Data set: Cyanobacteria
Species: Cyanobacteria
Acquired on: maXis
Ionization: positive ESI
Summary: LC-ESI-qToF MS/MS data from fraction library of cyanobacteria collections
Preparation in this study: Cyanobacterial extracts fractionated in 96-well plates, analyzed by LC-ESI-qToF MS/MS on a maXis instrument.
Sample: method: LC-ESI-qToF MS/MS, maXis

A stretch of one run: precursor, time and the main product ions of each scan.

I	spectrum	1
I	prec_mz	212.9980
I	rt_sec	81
# M/Z Int.
90.9854 5
97.9101 3
97.9935 36
106.9997 23
108.0021 4
116.0050 23
116.9659 3
125.0094 4
125.0672 5
128.1236 3
128.9878 3
131.9364 3
134.9770 9
135.0524 8
136.0618 3
137.0011 100
137.1055 4
137.8878 4
137.9985 6
146.0067 78
147.0022 8
155.0160 3
156.0162 5
159.9735 4
161.9783 3
164.9669 3
166.1305 3
176.0063 27
178.0969 3
179.0010 3
193.0838 3
205.0581 3

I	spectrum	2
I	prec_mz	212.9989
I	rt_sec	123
# M/Z Int.
45.0111 6
97.9945 26
98.9826 7
101.0024 7
107.0031 10
112.0619 9
116.0037 9
125.0142 4
125.9898 6
134.9524 8
134.9732 7
135.0540 7
136.0574 7
136.8990 7
137.0013 100
137.9980 9
138.9980 9
143.0534 7
146.0055 59
147.0009 9
163.0670 7
166.0847 9
168.9877 6
175.1062 7
176.0079 17
177.0074 7
177.0974 8
191.0460 7
194.1277 8
195.1082 6
211.1822 6

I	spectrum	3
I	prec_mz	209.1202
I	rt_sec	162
# M/Z Int.
57.0451 33
106.9989 47
107.9831 38
108.1465 34
111.0466 37
121.0671 39
121.0956 34
122.9488 43
123.0790 32
125.0029 33
133.0426 41
136.0364 48
138.0002 32
140.0463 40
140.9971 52
147.0801 44
147.1139 39
151.0429 45
151.0688 65
154.0860 35
161.0074 65
163.1355 40
164.0856 35
166.9628 30
166.9921 39
167.9802 48
168.9473 35
171.0428 32
176.0630 53
179.0545 41
180.9882 43
181.1002 36
191.1006 100
192.9707 32
206.0399 45
207.1073 48

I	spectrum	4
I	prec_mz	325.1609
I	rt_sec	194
# M/Z Int.
198.1024 6
200.0962 6
210.0646 6
210.1136 6
210.2002 7
215.1105 7
222.0007 6
226.0397 8
233.1859 10
235.0593 6
235.2179 6
236.1008 5
239.0209 6
241.0003 6
244.9773 6
245.0636 6
247.0100 7
247.1320 29
249.0749 7
259.1082 7
259.1755 5
266.1225 8
272.0574 6
274.1030 6
276.0967 6
279.1094 100
280.1123 12
281.0725 7
285.1308 6
285.2818 10
289.1675 7
292.1600 6
297.1189 25
298.1103 7
314.8232 7
323.1435 9

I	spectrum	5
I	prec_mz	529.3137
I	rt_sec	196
# M/Z Int.
120.0511 25
145.0646 29
157.0972 28
165.0962 33
173.0476 29
177.0630 35
181.1164 25
196.1185 25
197.0868 30
229.1379 24
231.1446 25
235.1048 25
238.1140 25
247.1143 45
261.1430 24
263.1698 26
281.0856 33
291.0961 32
291.1572 40
291.2014 28
297.1782 27
301.1125 28
331.0964 29
353.1707 31
368.2508 26
393.1769 25
401.2403 26
419.1310 32
434.2585 26
449.1816 29
449.2322 35
478.1552 32
495.2422 32
506.2910 30
510.2842 25
527.2820 100

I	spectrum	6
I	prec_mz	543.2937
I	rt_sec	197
# M/Z Int.
111.8407 12
117.0974 10
136.0481 10
157.0473 17
165.0143 10
185.0392 17
218.0096 10
258.0786 11
263.1180 10
298.1429 13
331.0971 25
332.1026 12
348.1248 11
366.2218 11
373.1535 12
374.1549 12
389.1423 14
393.6623 12
403.1561 15
406.1501 17
415.1557 63
417.1625 11
431.1838 14
443.1849 15
445.1792 14
452.7864 12
455.1857 100
456.1891 19
456.7205 11
481.4987 11
498.4942 30
509.9873 10
519.4689 11
525.2690 29
526.2704 26
527.2752 13

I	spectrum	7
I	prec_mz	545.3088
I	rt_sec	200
# M/Z Int.
157.0424 8
185.0417 14
201.0367 17
241.0713 8
241.0994 11
258.0734 7
259.0764 9
271.0899 6
275.0732 7
331.0993 26
331.1444 6
332.1003 7
333.1074 7
345.1134 12
373.1435 8
374.1532 21
375.1542 10
376.1601 6
402.1773 8
403.1546 10
405.1606 11
406.1438 20
407.1320 6
415.1568 42
416.1623 13
431.1874 7
443.1862 41
444.1960 10
462.5662 7
496.2483 6
525.2627 25
526.2730 13
527.2809 8
528.2850 6
543.2217 7
543.2780 100

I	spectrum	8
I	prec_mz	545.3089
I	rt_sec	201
# M/Z Int.
145.0503 8
157.0487 25
184.0314 17
185.0399 32
201.0325 32
204.0425 9
207.0985 8
227.0701 8
230.1544 10
240.0702 10
244.0972 9
247.1344 8
272.1264 14
275.0721 32
313.1693 8
314.7561 8
331.1020 88
332.1060 18
334.0016 9
345.1187 9
346.1246 10
363.3031 10
373.1497 25
401.1888 8
402.1854 17
406.1436 13
410.7036 8
415.1544 15
443.1882 100
444.1927 29
489.4710 9
498.4970 9
506.9991 8
527.2820 38
528.2877 11
543.2749 31

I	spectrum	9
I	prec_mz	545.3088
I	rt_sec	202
# M/Z Int.
157.0468 14
184.0324 13
185.0406 25
201.0375 42
205.1357 6
228.0566 8
241.1008 6
259.0780 10
269.1407 9
275.0697 19
281.1299 7
287.1609 7
305.0973 7
318.0930 11
331.0984 78
332.1014 8
345.1125 13
349.2401 9
359.1307 14
360.1429 7
373.1422 16
374.1537 12
387.1576 9
403.1540 8
408.1830 7
415.1549 12
431.1853 7
443.1878 100
444.1916 45
480.5013 6
490.1584 7
498.5086 7
527.2802 18
528.2963 11
536.8028 7
543.2802 16

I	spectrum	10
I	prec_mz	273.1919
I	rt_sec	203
# M/Z Int.
97.0655 19
101.0105 19
105.0706 19
119.0849 31
121.1032 19
133.1025 18
135.0797 31
138.0215 21
143.0835 30
157.0400 24
159.1193 20
161.0940 62
161.1348 19
187.1428 25
193.0595 19
194.0757 20
194.9935 25
195.0612 20
197.0187 17
198.1389 17
203.1065 55
204.1071 32
213.1602 54
214.1747 28
214.2155 19
216.1451 17
217.1235 18
223.0725 18
231.1724 100
232.1771 30
238.0651 17
256.1696 23
263.0151 19
264.1266 17
271.1393 17
271.1856 41

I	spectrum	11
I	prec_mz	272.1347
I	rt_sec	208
# M/Z Int.
119.0503 36
119.0937 32
130.0640 36
138.0308 36
143.0845 44
156.0335 37
157.1044 39
161.0982 58
171.1200 48
181.0014 34
189.0407 36
190.1423 38
191.1480 35
192.9599 34
192.9876 33
194.9898 100
195.0881 32
197.1345 47
199.0913 36
201.0630 42
209.9925 32
210.0678 34
211.0667 36
214.1426 33
229.1230 34
231.1235 45
231.1717 99
231.9574 36
239.1102 37
252.0612 37
255.1409 49
257.1036 35
264.1318 34
269.1994 34
270.2040 50

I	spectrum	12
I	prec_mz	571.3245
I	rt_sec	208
# M/Z Int.
112.9930 25
133.0382 28
147.0345 33
151.0725 27
157.0496 32
183.0473 27
185.0400 100
193.0899 29
201.0367 28
223.1289 30
230.0216 38
242.0705 29
251.0827 35
275.0751 53
315.1058 34
328.3051 30
331.0946 90
333.1019 30
337.1186 30
373.1525 30
385.1449 27
401.1808 29
415.1990 27
439.1996 28
442.2127 39
461.3046 27
483.2225 75
525.2670 55
526.2710 41
527.2759 51
527.9634 27
531.3251 26
536.4984 31
551.2710 27
553.2719 28
569.3000 29

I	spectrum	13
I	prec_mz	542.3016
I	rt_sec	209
# M/Z Int.
97.0381 4
147.1165 3
161.1364 4
185.0407 4
186.0473 3
195.8457 3
201.0354 15
201.1082 4
210.0626 5
218.1010 3
227.0552 5
241.0642 4
253.1398 3
258.0691 4
259.0749 4
272.1297 3
275.0746 6
327.2585 6
331.0992 100
332.1028 10
345.1136 10
359.1260 4
374.1517 4
391.1490 3
403.1573 8
415.1586 82
415.2376 4
416.1594 16
417.1615 6
429.1728 3
443.1870 4
455.1913 4
462.7149 3
527.2822 15
528.2892 3
539.2559 4

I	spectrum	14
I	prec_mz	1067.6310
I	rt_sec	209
# M/Z Int.
185.0384 11
241.1116 5
243.0437 5
251.0858 6
286.1332 4
330.0707 4
331.0979 11
339.0873 5
347.9767 4
373.1519 6
385.1410 5
406.1484 5
415.1561 18
418.1012 6
444.2188 6
457.2104 5
460.2196 5
499.2366 5
522.2765 5
527.2921 9
528.2975 5
542.5817 5
543.2958 5
545.2928 100
546.2974 22
547.2938 8
555.3105 5
587.2294 5
623.2750 4
656.8090 5
700.2712 5
716.2553 4
762.9462 4
775.8191 5
810.4370 4
862.1232 4

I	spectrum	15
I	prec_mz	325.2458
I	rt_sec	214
# M/Z Int.
95.9667 7
98.0326 6
111.0824 9
153.0899 6
162.9757 7
165.0657 7
166.9683 8
167.0069 7
167.0969 8
168.9956 8
204.1108 7
207.0327 6
215.0201 6
217.0970 6
221.9859 6
223.2063 6
231.1700 6
235.0593 7
237.0865 8
241.1023 8
245.0785 100
246.0831 19
247.1000 7
251.1615 7
253.1493 9
267.2764 6
275.1188 6
277.2123 6
279.1241 8
280.1200 7
284.1270 7
285.1315 21
285.2779 7
323.1224 8
323.1761 6
323.2206 6

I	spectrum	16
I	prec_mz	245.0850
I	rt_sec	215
# M/Z Int.
58.0325 34
72.0321 47
91.8629 40
107.0464 32
109.1029 35
110.9713 34
130.0050 32
132.9900 41
141.9996 44
147.0731 37
149.1244 33
151.0066 44
155.1057 35
157.1048 40
162.9735 98
164.9660 100
166.0566 32
166.9882 49
168.9156 33
168.9884 64
170.0341 39
174.0282 39
174.0886 32
176.0596 35
178.0470 39
178.0682 43
182.9758 32
183.0608 32
199.0841 38
203.1059 35
208.0447 33
209.0422 41
213.0867 34
216.0895 51
225.1609 32
227.1842 32

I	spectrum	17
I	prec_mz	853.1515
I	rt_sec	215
# M/Z Int.
182.0874 9
202.0546 22
204.0498 9
231.0342 9
251.0648 10
287.0502 100
288.0555 12
289.0458 11
330.0912 37
331.0957 22
332.0941 20
363.1325 9
386.1441 13
420.9918 33
421.9975 17
422.9953 65
423.9917 16
424.9912 22
425.9897 10
429.1893 9
448.9906 22
449.9990 13
450.9866 25
466.0168 21
468.0121 32
469.0150 13
470.0060 19
522.0472 9
524.0389 18
525.0518 12
559.3112 10
565.0820 26
566.0829 12
567.0758 23
835.1303 12
851.1346 58

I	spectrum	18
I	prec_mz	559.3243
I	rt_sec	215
# M/Z Int.
157.0494 31
163.0062 27
179.9480 25
182.1518 24
185.0399 25
201.0714 26
209.0160 26
212.1581 29
223.9025 28
241.1054 36
259.0908 39
272.1002 32
301.0922 34
303.0844 27
331.0987 77
332.0999 32
341.1758 25
345.1183 31
352.0760 28
356.1317 27
361.1616 24
367.1597 35
387.1598 25
395.2834 24
403.1604 26
417.2037 25
443.1869 100
444.1893 34
480.2381 30
519.4972 26
520.0186 26
520.4907 32
521.2083 24
541.2881 37
550.6030 24
557.3270 67

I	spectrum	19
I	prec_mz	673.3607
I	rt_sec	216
# M/Z Int.
136.9737 6
183.0069 6
185.0407 8
202.0631 7
207.1042 8
229.1441 6
239.0855 6
241.1857 8
243.1554 7
261.2171 6
264.1297 10
267.0941 6
325.1861 6
330.9028 6
345.1572 6
347.0897 10
360.2220 6
362.2039 6
378.1468 6
413.2160 8
419.9914 6
421.0361 6
427.0603 7
463.0930 6
511.2838 100
512.2943 11
513.3002 12
517.1135 8
522.1309 6
561.2308 6
565.2833 7
596.2288 6
635.0054 6
670.3221 6
670.3890 6
671.3920 6

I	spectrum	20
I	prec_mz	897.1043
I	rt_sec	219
# M/Z Int.
100.0734 20
125.0297 13
156.0489 14
163.1205 13
183.9828 14
188.0159 22
202.0518 14
204.0425 13
287.0500 92
288.0531 18
289.0458 23
330.0951 100
331.1039 31
340.0701 21
342.0584 14
374.0619 20
464.6616 14
464.9405 37
465.2152 13
466.7403 15
466.9393 75
467.9415 21
468.9426 30
494.9420 47
495.9409 14
510.9667 14
511.9633 45
513.9621 18
565.9591 14
567.9857 16
568.9912 16
569.9836 23
575.2632 13
579.3324 13
611.0359 28
895.0754 58

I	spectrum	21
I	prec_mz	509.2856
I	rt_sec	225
# M/Z Int.
133.0634 83
145.1006 68
147.1116 75
158.9937 81
184.1259 61
193.9952 78
239.0148 69
239.0455 71
245.1455 68
255.0971 69
267.1299 66
276.1132 68
281.1592 59
283.1483 68
287.0461 63
297.1956 69
301.1092 75
313.0742 66
313.1693 73
316.1239 86
329.0085 68
330.1040 100
335.2175 90
350.8857 61
351.1952 64
366.2184 83
415.1763 97
415.2493 69
431.2490 64
462.0357 81
465.1079 59
473.3330 68
491.2734 66
507.2680 59

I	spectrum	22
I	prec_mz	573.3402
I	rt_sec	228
# M/Z Int.
185.0404 24
201.0334 24
203.0521 18
231.0853 15
241.0900 17
248.1084 16
259.0808 20
261.0629 15
275.0736 63
294.1501 17
307.0784 16
317.0731 17
331.0980 100
345.1162 31
373.1464 35
387.1673 20
397.7681 18
417.1618 25
429.2112 18
430.0804 17
430.2040 20
431.1907 16
438.1927 16
439.1455 16
443.1879 19
447.0630 16
456.2365 16
459.2169 17
471.2185 90
472.2259 24
472.9393 16
483.2142 19
504.3500 20
553.2844 18
569.9936 19
571.3104 74

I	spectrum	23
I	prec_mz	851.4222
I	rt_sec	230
# M/Z Int.
139.9900 2
162.1916 3
166.0771 3
185.0723 3
190.0736 3
198.9745 3
207.0699 2
212.0016 3
222.0007 3
241.0590 3
251.9822 2
255.8829 3
287.0485 4
288.0482 3
289.0525 3
295.0620 3
422.9913 4
434.2575 3
437.1919 100
438.1949 32
439.1973 13
450.9889 3
461.2490 3
466.0126 3
474.0214 3
525.0657 3
546.0687 3
549.0869 3
559.2901 3
585.5668 4
626.2397 3
662.3954 2
691.7971 3
694.3329 3
694.5793 3
807.9977 4

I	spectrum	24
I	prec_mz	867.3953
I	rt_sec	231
# M/Z Int.
193.1202 5
195.0749 4
212.8166 6
235.1416 4
283.1047 4
284.1168 4
284.1604 5
286.1768 5
345.9303 4
353.1970 4
354.0578 5
365.9975 5
387.1353 3
437.1912 11
438.1934 8
446.8566 4
449.2367 4
453.1682 100
453.3630 4
454.1709 25
455.1642 28
457.1634 5
457.1974 4
457.2613 4
463.0843 4
495.8582 4
517.1632 4
545.2828 4
623.9706 4
638.5910 4
669.7347 3
760.9244 5
783.3591 4
789.9959 4
815.8222 4
865.3980 4

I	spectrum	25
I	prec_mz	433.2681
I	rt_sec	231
# M/Z Int.
135.0820 96
142.0294 47
161.1035 43
163.1078 56
169.0473 55
170.9206 40
203.1083 100
222.9921 53
226.9462 41
233.1105 45
237.1079 41
247.2407 45
249.1532 43
269.0524 52
276.9770 46
281.0458 45
293.0451 50
293.1030 40
300.1120 44
317.2076 56
333.1729 50
349.1544 52
353.0475 43
353.9155 56
359.1563 63
361.1517 52
367.1471 78
387.1783 50
389.0956 45
395.7502 46
397.2600 50
423.0066 56
430.3278 40
431.1993 44
431.2696 45
433.2681 57

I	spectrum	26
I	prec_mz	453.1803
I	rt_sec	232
# M/Z Int.
100.0752 38
107.0834 20
116.0146 21
136.0226 20
152.0597 21
158.1015 20
173.0790 27
182.0604 40
185.0234 24
189.1346 24
195.1165 37
214.9190 20
216.1419 20
224.0840 23
239.0208 21
245.0700 22
257.9625 32
287.0525 100
288.0535 28
289.0407 46
321.8962 23
331.0873 21
333.0818 22
354.1569 24
358.1620 24
366.0963 22
373.2130 21
375.9863 21
402.1776 22
408.2468 21
414.1346 22
415.2693 21
422.2413 22
450.0458 34
450.5313 29
451.5467 22

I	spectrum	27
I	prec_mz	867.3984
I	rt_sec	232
# M/Z Int.
181.0601 3
183.1091 2
185.0992 2
199.1120 2
233.1134 2
265.1266 2
273.1613 2
279.1172 3
284.9929 2
286.9515 2
287.0628 2
299.0784 2
299.9532 2
345.0609 2
348.1397 2
393.7177 2
437.1929 3
438.1893 2
440.8065 2
445.8263 2
452.2294 2
453.1654 100
453.8417 3
454.1705 21
455.1696 20
455.2118 4
456.1703 3
503.3042 2
532.1966 2
652.1194 2
662.7022 2
665.2303 3
705.1082 2
713.1795 3
810.3116 2
851.4274 2

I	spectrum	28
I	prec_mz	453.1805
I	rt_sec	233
# M/Z Int.
108.0907 39
109.0666 54
109.0986 44
119.0675 43
125.0942 41
140.0605 45
142.0293 40
145.0598 39
155.0832 47
168.0654 45
175.1430 44
184.0366 49
195.0609 53
200.9386 65
208.1392 42
213.1737 49
251.9409 39
267.9142 43
283.1279 41
286.1464 74
287.0423 100
287.1538 59
291.1232 46
293.1164 40
311.0665 41
325.0674 42
331.0908 47
333.0309 55
342.2275 39
358.1736 44
373.2031 66
386.2232 42
391.0003 40
405.2005 42
407.1577 45
413.2561 44

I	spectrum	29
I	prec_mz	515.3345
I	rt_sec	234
# M/Z Int.
119.0839 11
119.9268 9
137.0947 10
147.1115 12
183.0633 10
183.9314 11
198.2115 14
213.0313 10
229.1423 25
232.0935 11
235.1017 11
237.0863 9
257.1033 10
257.9720 9
263.2278 9
269.1820 16
275.0492 10
283.2853 10
309.1810 12
325.2181 10
334.2596 10
349.0463 11
353.1519 10
354.2726 19
377.1100 12
380.0490 12
403.0880 10
410.7557 12
418.8824 10
433.3217 9
435.1547 10
437.1924 100
438.1964 27
498.2849 10
513.2496 9
513.2928 15

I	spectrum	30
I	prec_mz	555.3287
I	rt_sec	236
# M/Z Int.
95.0468 44
108.9574 45
134.0938 44
135.1190 66
140.0677 44
153.0898 47
156.0837 54
185.0614 46
201.9415 44
211.0580 48
215.1339 53
223.0546 48
229.1079 56
255.9656 49
294.9424 56
302.1011 48
313.1516 62
329.2602 52
345.1277 47
393.2679 60
394.6781 51
397.2561 96
437.1967 54
450.0174 52
457.2486 56
462.0913 48
494.9371 100
496.9284 69
499.9811 52
511.1841 55
519.5021 57
528.4847 53
537.4252 52
537.9697 48
540.8909 48
553.3038 48

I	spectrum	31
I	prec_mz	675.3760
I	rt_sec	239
# M/Z Int.
158.0617 9
197.9206 9
211.0611 7
219.0043 8
229.0599 8
265.1432 9
330.0890 8
331.2697 8
332.9480 7
346.1635 10
353.2310 8
353.2871 10
366.6644 8
437.1906 11
441.2250 9
468.6516 9
487.2636 8
489.8369 8
510.6942 10
511.3105 9
513.2067 8
513.3014 100
514.3092 46
538.3395 8
547.2974 9
586.0536 9
591.8299 8
597.8972 8
599.2340 8
603.8731 8
653.5136 10
654.2973 9
670.1216 7
672.3448 15
672.8663 9
673.3456 8

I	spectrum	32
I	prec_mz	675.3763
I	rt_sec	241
# M/Z Int.
187.1111 11
191.0269 13
214.0145 11
217.0354 10
243.9412 10
253.1113 10
265.1431 15
329.2578 10
345.1666 9
347.0993 11
351.2513 9
352.0686 14
353.2458 10
398.0540 9
421.1393 11
437.1922 9
438.2081 14
461.2577 11
467.3211 10
477.0467 9
484.2194 10
513.3002 100
513.3598 13
514.3096 14
515.3013 20
533.2766 9
577.2318 10
579.2805 10
602.0013 11
627.2383 10
631.4650 11
659.5457 10
672.3705 14
673.3560 12
673.4105 20
673.8600 11

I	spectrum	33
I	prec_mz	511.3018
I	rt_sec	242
# M/Z Int.
109.1008 87
145.0486 55
158.9662 81
167.9933 64
173.0033 58
201.1307 55
214.9180 61
217.1116 53
221.1522 57
223.1111 57
227.1302 66
237.1203 66
250.0526 54
257.1323 57
279.8394 54
293.0622 64
297.1099 78
314.0645 55
346.1649 77
346.6712 64
353.2679 92
355.1734 72
365.1947 62
371.1823 59
378.2746 62
379.9330 62
432.1009 66
437.0919 69
437.1931 84
463.1744 64
464.2544 58
475.3198 76
492.4608 68
497.3191 69
509.2916 100
509.7768 55

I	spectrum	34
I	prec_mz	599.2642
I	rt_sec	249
# M/Z Int.
135.0496 74
158.9636 68
178.0602 74
186.9233 77
193.0622 65
220.9345 90
229.9793 82
231.1276 74
270.9818 66
273.9778 68
276.0801 66
345.1276 74
354.9084 73
369.9295 77
375.2598 76
408.1988 73
417.2063 79
428.2538 92
433.3303 68
435.8652 77
502.2558 100
507.5863 66
511.2759 76
512.2763 73
519.4882 84
521.2308 77
528.4913 74
528.9972 66
538.8425 79
559.2806 92
561.2449 81
570.9041 76
584.1695 81
588.5756 94
591.8584 74
597.5172 66

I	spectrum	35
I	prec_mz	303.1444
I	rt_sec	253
# M/Z Int.
118.0298 11
123.0439 7
131.0009 14
143.1012 7
146.0708 10
147.0369 9
152.9890 9
156.0352 10
157.0974 7
162.9732 7
203.0262 6
210.9656 9
216.0749 9
245.0179 7
246.1188 11
251.1742 8
264.0845 8
264.1276 100
265.1334 7
266.1292 8
269.2093 9
271.0999 7
275.0331 11
281.1327 8
301.1243 7
301.1874 7

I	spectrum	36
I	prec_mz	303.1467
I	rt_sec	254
# M/Z Int.
109.0219 7
124.0282 7
131.0017 4
132.0061 6
135.0797 7
147.0321 15
169.1017 6
186.1324 6
191.0187 9
197.0144 5
203.1056 7
204.0170 6
214.9151 5
225.0057 6
225.1371 7
255.1163 7
259.1051 5
263.7971 4
264.1290 100
265.0750 6
265.1277 16
266.1184 5
270.1537 6
283.2220 6
287.0125 6
291.1659 6
301.1300 7
301.1714 8
301.1991 7

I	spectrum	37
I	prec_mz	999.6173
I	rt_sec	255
# M/Z Int.
149.1292 3
218.1979 3
264.1232 3
275.0494 3
328.0130 3
329.3263 3
335.1956 3
335.2613 5
353.1485 3
405.1888 3
413.6855 3
414.4549 3
433.2682 3
446.4487 3
453.8632 3
501.1598 3
503.1795 3
508.2774 2
508.7737 3
511.1256 3
511.2858 100
512.2899 33
513.2902 10
513.3732 3
514.3059 3
579.2415 3
655.3968 4
672.8389 3
704.8181 3
826.1262 3
835.2634 3
923.0517 3
928.2589 3
940.4679 3
960.0908 3

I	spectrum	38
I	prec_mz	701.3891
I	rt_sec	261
# M/Z Int.
135.9625 29
158.9612 38
169.1018 41
205.0132 33
209.1572 31
217.1118 29
219.1015 43
245.1052 33
294.9426 29
313.9624 34
339.1902 34
347.0939 38
387.1826 31
391.2462 33
392.2073 35
430.9064 29
432.7964 30
433.0697 29
437.1974 40
449.0431 48
455.2935 34
459.8015 35
488.5296 36
533.1666 43
539.3105 100
540.3153 29
542.2623 33
550.7808 33
573.3466 29
577.6528 33
595.0684 33
605.2971 34
606.4042 29
637.3500 33
693.9611 35
698.9639 32

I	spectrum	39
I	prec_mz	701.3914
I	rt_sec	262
# M/Z Int.
171.1133 43
189.0982 44
216.9270 38
219.9595 32
223.1557 35
226.9473 32
227.1962 48
230.9704 37
243.9506 35
263.1604 34
289.2522 38
313.9094 41
316.1843 39
321.0473 32
321.1579 35
323.2190 37
329.1675 41
339.0764 38
340.2465 36
342.2206 32
347.1116 47
351.2103 37
420.2159 33
423.2484 36
437.1877 37
446.1798 39
505.3695 37
539.3188 100
540.3160 37
542.8818 35
568.4866 35
578.9736 34
658.0593 33
674.5800 35
698.8629 50
699.3291 44

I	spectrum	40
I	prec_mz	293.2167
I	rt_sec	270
# M/Z Int.
119.0133 36
124.0104 42
131.0007 38
133.1047 45
135.0773 34
137.0994 30
140.1054 39
142.1212 39
159.1192 42
160.1321 100
161.1313 38
170.9466 36
189.1665 33
195.1374 34
203.1083 32
209.0217 43
211.0435 43
214.9236 46
216.0747 33
217.1203 35
219.1419 48
224.0811 33
227.1215 42
228.9753 33
249.1249 40
253.0415 33
257.1896 45
261.1624 34
267.9143 47
273.1877 42
273.2130 74
275.1970 100
277.2121 31
286.7494 37
287.9166 33
291.1908 59
